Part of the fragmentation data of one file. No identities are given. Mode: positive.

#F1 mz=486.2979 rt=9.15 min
strong (>30%): 132.096 174.219 84.935 51.054

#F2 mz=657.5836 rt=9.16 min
strong (>30%): 657.578
medium (5-30%): 57.070 628.592 600.359 226.901 95.085 55.058 77.007

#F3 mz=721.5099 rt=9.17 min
strong (>30%): 184.073
medium (5-30%): 185.077
weak (<5%): 86.096 59.061

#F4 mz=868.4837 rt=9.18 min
strong (>30%): 770.505
medium (5-30%): 683.594 91.367
weak (<5%): 170.697 66.159 69.302 112.584 66.163 69.743

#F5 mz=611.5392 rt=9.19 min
strong (>30%): 81.070 103.914 513.062 97.065 109.101 74.904 53.936 62.005

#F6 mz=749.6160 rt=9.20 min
strong (>30%): 184.073 185.077
medium (5-30%): 186.078 706.486 88.112 164.009 608.506
weak (<5%): 120.966 86.097 81.070

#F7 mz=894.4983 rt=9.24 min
strong (>30%): 796.522
medium (5-30%): 779.606 87.941 220.803 420.756 290.246 308.048 315.031

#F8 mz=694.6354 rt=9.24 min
strong (>30%): 311.296 309.280 694.630
medium (5-30%): 669.927 336.050 523.470 172.020 68.899

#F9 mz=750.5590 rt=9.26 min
strong (>30%): 88.112 184.073
medium (5-30%): 185.077 186.078
weak (<5%): 187.082

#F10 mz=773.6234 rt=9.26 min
strong (>30%): 184.073
medium (5-30%): 185.077
weak (<5%): 632.563 773.622 86.096

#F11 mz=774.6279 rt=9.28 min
strong (>30%): 184.073
medium (5-30%): 185.077
weak (<5%): 731.497 164.008 186.078 86.096 633.520 120.966

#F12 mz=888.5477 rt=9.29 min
strong (>30%): 768.587 709.512 184.074
medium (5-30%): 563.541 857.228 460.743 75.892 598.827 381.450 101.908

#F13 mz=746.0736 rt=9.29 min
strong (>30%): 184.073
weak (<5%): 86.096

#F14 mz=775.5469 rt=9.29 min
strong (>30%): 184.073
medium (5-30%): 185.077
weak (<5%): 186.078 164.009 86.096 732.496

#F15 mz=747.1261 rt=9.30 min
strong (>30%): 184.073
weak (<5%): 185.077 86.096

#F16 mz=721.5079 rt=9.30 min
strong (>30%): 184.073
medium (5-30%): 59.061 185.077
weak (<5%): 86.096

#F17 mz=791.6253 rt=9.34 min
strong (>30%): 184.073 185.077
medium (5-30%): 186.078
weak (<5%): 170.886 764.489 426.838 561.430 187.080

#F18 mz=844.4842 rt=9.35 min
strong (>30%): 746.506
weak (<5%): 543.438 299.232 88.112 194.841 542.893 161.842 108.021 135.856 270.074

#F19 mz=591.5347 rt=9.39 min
strong (>30%): 591.534
medium (5-30%): 81.070 390.820 337.850 367.017 82.941

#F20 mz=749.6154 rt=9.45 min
strong (>30%): 184.073 185.077
medium (5-30%): 186.078 88.112
weak (<5%): 707.496 187.081 59.049 681.214 164.008 92.014

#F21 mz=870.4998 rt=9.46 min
strong (>30%): 772.524
medium (5-30%): 184.074 772.394 401.886
weak (<5%): 391.397 659.638 461.245 603.371

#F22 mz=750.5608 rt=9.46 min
strong (>30%): 88.112
medium (5-30%): 164.008 707.499 120.966 184.074 609.519 587.535 441.238
weak (<5%): 185.077 186.078

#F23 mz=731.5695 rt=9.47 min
strong (>30%): 340.293 184.073 341.296
medium (5-30%): 339.288 391.283 263.269 87.942 122.961 147.131

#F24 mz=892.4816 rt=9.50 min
strong (>30%): 772.522 184.074
medium (5-30%): 699.563 80.965 304.834 277.760 114.966 156.191

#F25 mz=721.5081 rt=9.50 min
strong (>30%): 59.061 184.073
medium (5-30%): 185.076 414.202 544.948 89.083 122.911
weak (<5%): 56.931 66.890 256.869

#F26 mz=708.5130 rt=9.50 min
strong (>30%): 607.390 551.331
medium (5-30%): 663.456 495.263 260.176 483.500 106.032

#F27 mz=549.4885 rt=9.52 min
strong (>30%): 549.483
medium (5-30%): 95.086 83.085 81.070 109.101 331.663 305.376 217.024 71.085 540.024

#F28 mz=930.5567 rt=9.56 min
strong (>30%): 810.599 751.521 146.982 627.529
medium (5-30%): 605.552 694.846 380.440 797.711 90.917 86.096

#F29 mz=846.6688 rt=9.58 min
strong (>30%): 184.073
medium (5-30%): 788.616 661.605
weak (<5%): 519.674

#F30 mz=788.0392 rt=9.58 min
strong (>30%): 184.073
weak (<5%): 86.096

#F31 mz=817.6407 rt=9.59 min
strong (>30%): 184.074 185.077
medium (5-30%): 186.078 633.582
weak (<5%): 817.639 86.096 187.081 704.475 335.654 402.260

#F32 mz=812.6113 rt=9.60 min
strong (>30%): 184.073
medium (5-30%): 185.077
weak (<5%): 86.097 146.982 629.536 812.601 753.528 125.000

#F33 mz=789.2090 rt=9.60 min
strong (>30%): 184.073
medium (5-30%): 185.077
weak (<5%): 86.096

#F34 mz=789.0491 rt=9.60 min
strong (>30%): 184.073
weak (<5%): 185.077 86.096

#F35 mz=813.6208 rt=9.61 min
strong (>30%): 184.073
weak (<5%): 185.077 86.097

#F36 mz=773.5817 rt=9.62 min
strong (>30%): 184.074
medium (5-30%): 632.561 342.309 343.312 185.077 631.556 341.305
weak (<5%): 630.553 344.314 71.086

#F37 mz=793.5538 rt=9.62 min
strong (>30%): 652.537 164.008 184.074 186.078
medium (5-30%): 750.509 185.076 793.545 120.966 630.557 187.081

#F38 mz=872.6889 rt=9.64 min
strong (>30%): 184.073
medium (5-30%): 814.623
weak (<5%): 102.128 623.967 156.922

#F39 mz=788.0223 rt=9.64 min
strong (>30%): 184.073
weak (<5%): 86.096

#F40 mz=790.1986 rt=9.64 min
strong (>30%): 184.073
medium (5-30%): 185.077
weak (<5%): 86.096 186.078

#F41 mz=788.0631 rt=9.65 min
strong (>30%): 184.073
weak (<5%): 86.096

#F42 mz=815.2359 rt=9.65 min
strong (>30%): 184.073
medium (5-30%): 185.077
weak (<5%): 86.096

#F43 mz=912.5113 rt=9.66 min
strong (>30%): 814.533
weak (<5%): 721.426 650.039 416.442 192.988 74.084

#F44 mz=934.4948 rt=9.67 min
strong (>30%): 814.535
medium (5-30%): 836.594 858.169 854.816 92.911 197.163
weak (<5%): 74.076

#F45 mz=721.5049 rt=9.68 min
strong (>30%): 59.061
medium (5-30%): 184.073 484.927
weak (<5%): 105.961

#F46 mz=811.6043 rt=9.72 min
strong (>30%): 184.073
weak (<5%): 86.097 628.533 146.982 752.526 606.553

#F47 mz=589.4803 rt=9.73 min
strong (>30%): 589.476
medium (5-30%): 79.110 295.090 83.085 79.966 83.923 50.074

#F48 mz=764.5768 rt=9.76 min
strong (>30%): 102.128
medium (5-30%): 236.238 184.074 264.268
weak (<5%): 185.077 379.350 266.167 542.316 146.871 60.081

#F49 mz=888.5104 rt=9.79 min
strong (>30%): 790.534
weak (<5%): 790.401 833.163 337.851 481.863 156.073

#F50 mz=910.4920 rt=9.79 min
strong (>30%): 790.532
medium (5-30%): 910.483 790.398 791.544
weak (<5%): 400.802 199.005 229.155 336.378 231.182 107.097

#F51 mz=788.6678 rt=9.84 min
strong (>30%): 184.073
weak (<5%): 86.096 185.077

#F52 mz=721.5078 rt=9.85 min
strong (>30%): 59.061 184.074
medium (5-30%): 197.861 66.938

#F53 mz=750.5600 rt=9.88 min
strong (>30%): 88.112
medium (5-30%): 184.074
weak (<5%): 185.078 607.560 597.625

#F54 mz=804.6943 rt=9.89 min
strong (>30%): 184.073 88.112
medium (5-30%): 185.077
weak (<5%): 186.078 586.157 59.049 198.812 715.979 666.124 352.097

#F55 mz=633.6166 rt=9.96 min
strong (>30%): 91.367 169.766 97.395 73.563 70.229 107.055 98.003 54.915 89.472 56.173

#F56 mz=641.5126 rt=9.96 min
strong (>30%): 641.509
medium (5-30%): 568.307 523.231 336.184 211.122

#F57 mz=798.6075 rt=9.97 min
strong (>30%): 184.073
weak (<5%): 657.581 86.096

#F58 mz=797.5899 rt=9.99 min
strong (>30%): 184.074
medium (5-30%): 656.568
weak (<5%): 185.077 655.565 654.660 657.586 700.216 538.541 131.067 95.085

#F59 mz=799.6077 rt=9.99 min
strong (>30%): 184.073
medium (5-30%): 185.077
weak (<5%): 658.585 86.096

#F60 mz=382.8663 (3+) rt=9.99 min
strong (>30%): 284.889 164.930 266.878
medium (5-30%): 262.907 142.948 244.896 364.855
weak (<5%): 346.844 91.367 382.864

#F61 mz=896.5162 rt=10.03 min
strong (>30%): 798.539
weak (<5%): 548.729 784.230 746.449 621.494 363.434 265.913 388.326

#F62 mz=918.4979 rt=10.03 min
strong (>30%): 798.540
medium (5-30%): 91.375
weak (<5%): 271.459 122.304 161.985 104.294

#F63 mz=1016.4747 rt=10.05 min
strong (>30%): 798.539
medium (5-30%): 918.492 349.907
weak (<5%): 188.927

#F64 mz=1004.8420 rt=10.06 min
strong (>30%): 642.555 307.301 363.290 720.962 201.817 80.018

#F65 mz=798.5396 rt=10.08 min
strong (>30%): 184.073
medium (5-30%): 657.581 798.531
weak (<5%): 86.096 167.980

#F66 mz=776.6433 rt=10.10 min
strong (>30%): 184.073 733.513 164.008
medium (5-30%): 635.536 185.077 120.966 465.238 307.299 145.998 186.078

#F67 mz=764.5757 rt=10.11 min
strong (>30%): 102.128 262.253
medium (5-30%): 157.994 192.009
weak (<5%): 318.809 228.857 89.917 112.895

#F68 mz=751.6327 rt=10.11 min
strong (>30%): 88.112 184.074
medium (5-30%): 185.077 186.078 89.115 751.624
weak (<5%): 732.751 111.147 134.882 87.937

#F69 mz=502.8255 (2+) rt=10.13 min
strong (>30%): 386.837 404.848 284.889 88.112
medium (5-30%): 164.930 368.826 266.878 306.871
weak (<5%): 91.368 264.267

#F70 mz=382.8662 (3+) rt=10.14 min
strong (>30%): 284.889 164.930 266.878
medium (5-30%): 262.907 142.948 244.897 364.856
weak (<5%): 346.845 91.375 382.867

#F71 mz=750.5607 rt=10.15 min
strong (>30%): 184.073 88.112
medium (5-30%): 185.077 186.078
weak (<5%): 86.096 211.162 684.920 274.117 199.905 325.666

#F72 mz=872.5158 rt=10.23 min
strong (>30%): 774.540
weak (<5%): 606.348 537.783 386.037 171.102

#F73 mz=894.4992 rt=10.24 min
strong (>30%): 774.541
medium (5-30%): 184.074 774.420
weak (<5%): 625.468 398.492 92.023 106.115

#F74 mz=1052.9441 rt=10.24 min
strong (>30%): 622.613
medium (5-30%): 640.627 300.288 282.279 604.598 264.270
weak (<5%): 688.482 699.991 318.301 352.721

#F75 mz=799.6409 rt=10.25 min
strong (>30%): 184.073 658.586
medium (5-30%): 185.077 657.576
weak (<5%): 95.086 659.586 81.070 71.086 109.101 57.070

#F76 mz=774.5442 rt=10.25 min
strong (>30%): 184.073
weak (<5%): 86.096

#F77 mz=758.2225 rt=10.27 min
strong (>30%): 299.062 359.029 184.074 239.095 340.292
medium (5-30%): 281.052 355.068 415.037 368.323 429.089

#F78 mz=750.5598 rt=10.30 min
strong (>30%): 88.112
medium (5-30%): 184.073
weak (<5%): 666.835 351.882 286.859 115.043 110.021 594.432 418.448 521.677

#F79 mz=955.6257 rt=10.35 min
strong (>30%): 776.595 835.666 652.595
medium (5-30%): 305.892 299.156 196.963 127.981 256.167

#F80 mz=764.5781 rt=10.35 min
strong (>30%): 102.128 184.074
medium (5-30%): 185.077
weak (<5%): 306.762 78.061 327.141

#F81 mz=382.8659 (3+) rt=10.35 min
strong (>30%): 284.889 164.930 266.878
medium (5-30%): 262.906 142.948 244.897
weak (<5%): 364.855 346.846 91.374 989.957

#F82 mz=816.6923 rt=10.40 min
strong (>30%): 184.073
weak (<5%): 185.077 186.078 86.096 125.000

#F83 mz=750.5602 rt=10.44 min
strong (>30%): 88.112
weak (<5%): 266.089 471.892 604.413 157.091 103.905 561.963 69.032 88.091 87.085

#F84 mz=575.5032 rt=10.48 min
strong (>30%): 575.501
medium (5-30%): 95.086 135.117
weak (<5%): 293.142 182.867 184.072 81.070 88.111 54.909

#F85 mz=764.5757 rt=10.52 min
strong (>30%): 102.128
medium (5-30%): 142.948 467.158 693.623 754.003 184.074

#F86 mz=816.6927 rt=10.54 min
strong (>30%): 184.073
weak (<5%): 185.077 86.096 186.078

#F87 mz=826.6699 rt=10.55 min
strong (>30%): 184.073
weak (<5%): 262.254 628.597 826.665 161.908

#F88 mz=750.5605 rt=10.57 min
strong (>30%): 88.112
weak (<5%): 663.436 561.532 378.209 542.412 431.336 52.970 531.582 56.044

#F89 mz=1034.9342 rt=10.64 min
strong (>30%): 264.269
medium (5-30%): 604.594 992.290 263.945 207.938
weak (<5%): 106.906 678.305

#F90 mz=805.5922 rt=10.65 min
strong (>30%): 164.008 762.547 664.573 805.587
medium (5-30%): 184.073 787.151 204.001 76.105

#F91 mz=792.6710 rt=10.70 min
strong (>30%): 262.253 264.269 184.073
medium (5-30%): 612.605 792.669 630.621 185.078 500.991 72.999
weak (<5%): 109.952

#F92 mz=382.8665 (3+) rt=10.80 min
strong (>30%): 284.889 164.930 266.878
medium (5-30%): 262.907 142.948 244.896
weak (<5%): 364.855 346.844 382.866 91.367

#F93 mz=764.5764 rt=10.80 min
strong (>30%): 102.128
medium (5-30%): 543.553
weak (<5%): 316.203 565.470 521.478 576.491 530.545 374.867 246.046

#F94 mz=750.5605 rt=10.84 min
strong (>30%): 88.112
weak (<5%): 464.513 224.029 310.214 119.975

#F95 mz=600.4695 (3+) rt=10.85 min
strong (>30%): 404.848 415.253 386.837
medium (5-30%): 133.086 284.889 177.112 600.469 1613.923
weak (<5%): 470.505 221.138

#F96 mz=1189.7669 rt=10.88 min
strong (>30%): 274.970 577.517 339.288 613.254
medium (5-30%): 851.475 1060.852 541.503 800.759
weak (<5%): 256.959 139.944

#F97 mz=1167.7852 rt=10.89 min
strong (>30%): 339.290 577.520
medium (5-30%): 95.086
weak (<5%): 109.101 992.242 265.253 280.267 126.883 136.869 163.851

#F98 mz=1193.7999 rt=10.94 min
strong (>30%): 339.290 603.533
medium (5-30%): 265.252 95.086 252.102
weak (<5%): 478.846 394.128 439.220 441.067 83.963

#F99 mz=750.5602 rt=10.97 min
strong (>30%): 88.112
weak (<5%): 352.332 540.844 503.791 663.717 68.939 78.017 153.036 135.953 57.944

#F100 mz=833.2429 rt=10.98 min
strong (>30%): 355.070 184.073 299.061 356.070
medium (5-30%): 239.096 73.047 781.854 635.075 122.084 318.177

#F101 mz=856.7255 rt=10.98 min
strong (>30%): 676.660 184.073
medium (5-30%): 694.664 87.941 94.077

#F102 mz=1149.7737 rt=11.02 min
strong (>30%): 577.520
medium (5-30%): 706.803
weak (<5%): 576.409 277.839 463.127 156.924 123.012

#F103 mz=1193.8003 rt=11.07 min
strong (>30%): 603.535
medium (5-30%): 339.290 265.253 95.086
weak (<5%): 109.101 135.117 123.117 878.960 537.690 261.928

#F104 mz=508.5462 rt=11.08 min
strong (>30%): 508.545
weak (<5%): 269.187 215.939 109.099

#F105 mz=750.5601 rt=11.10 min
strong (>30%): 88.112
weak (<5%): 290.108 285.737 325.263 651.772 489.365 556.295 71.936 181.142

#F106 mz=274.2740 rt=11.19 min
strong (>30%): 274.274
weak (<5%): 207.975 67.064

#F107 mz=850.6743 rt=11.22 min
strong (>30%): 850.676
medium (5-30%): 685.992 277.195 737.696 337.134 306.347 323.206 628.397 535.801 474.131

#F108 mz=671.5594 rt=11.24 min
strong (>30%): 671.560
medium (5-30%): 254.451 300.637 81.341 103.269 345.469 190.640 146.736 138.134 63.118

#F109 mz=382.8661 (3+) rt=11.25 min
strong (>30%): 284.889 164.930 266.878
medium (5-30%): 262.907 142.948 244.896
weak (<5%): 364.855 346.843 382.865

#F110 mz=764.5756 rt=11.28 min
strong (>30%): 102.128
weak (<5%): 644.127 292.185 615.732 122.853 64.988 168.991

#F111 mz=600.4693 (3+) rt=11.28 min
strong (>30%): 404.848 415.253
medium (5-30%): 386.836 133.085 600.473 177.112 284.889 1796.804
weak (<5%): 985.245 266.878

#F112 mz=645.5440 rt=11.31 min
strong (>30%): 645.543
medium (5-30%): 89.060 133.086 468.022 583.907 180.042 138.822

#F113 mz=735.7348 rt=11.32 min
strong (>30%): 88.112
weak (<5%): 644.293 171.883 122.896

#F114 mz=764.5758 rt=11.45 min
strong (>30%): 102.128
medium (5-30%): 564.257 158.578
weak (<5%): 106.891 110.439 70.126 60.663

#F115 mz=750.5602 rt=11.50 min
strong (>30%): 88.112
weak (<5%): 511.737 169.868 207.137 102.128 545.216 561.797 607.286 343.704

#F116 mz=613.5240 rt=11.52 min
strong (>30%): 143.016
medium (5-30%): 89.006 161.028 115.021 55.018 339.253 243.795 74.034

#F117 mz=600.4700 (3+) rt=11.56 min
strong (>30%): 404.848 386.837 415.254
medium (5-30%): 133.085 600.471 284.890 177.112
weak (<5%): 1639.172 1295.230 674.072

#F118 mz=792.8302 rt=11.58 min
strong (>30%): 88.112
medium (5-30%): 705.717 712.739 585.805 309.205 735.947 763.673 111.039 270.314

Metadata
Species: Homo sapiens
Instrument: Thermo Q Exactive Orbitrap
Run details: strain: LNCaP AI; method: positive polarity, reversed-phase C18; material: LNCaP AI cells; extract: butanol-methanol (1:1); chromatography: Reversed phase; Acquity CSH C18 (100 x 2.1mm, 1.7um)
Study: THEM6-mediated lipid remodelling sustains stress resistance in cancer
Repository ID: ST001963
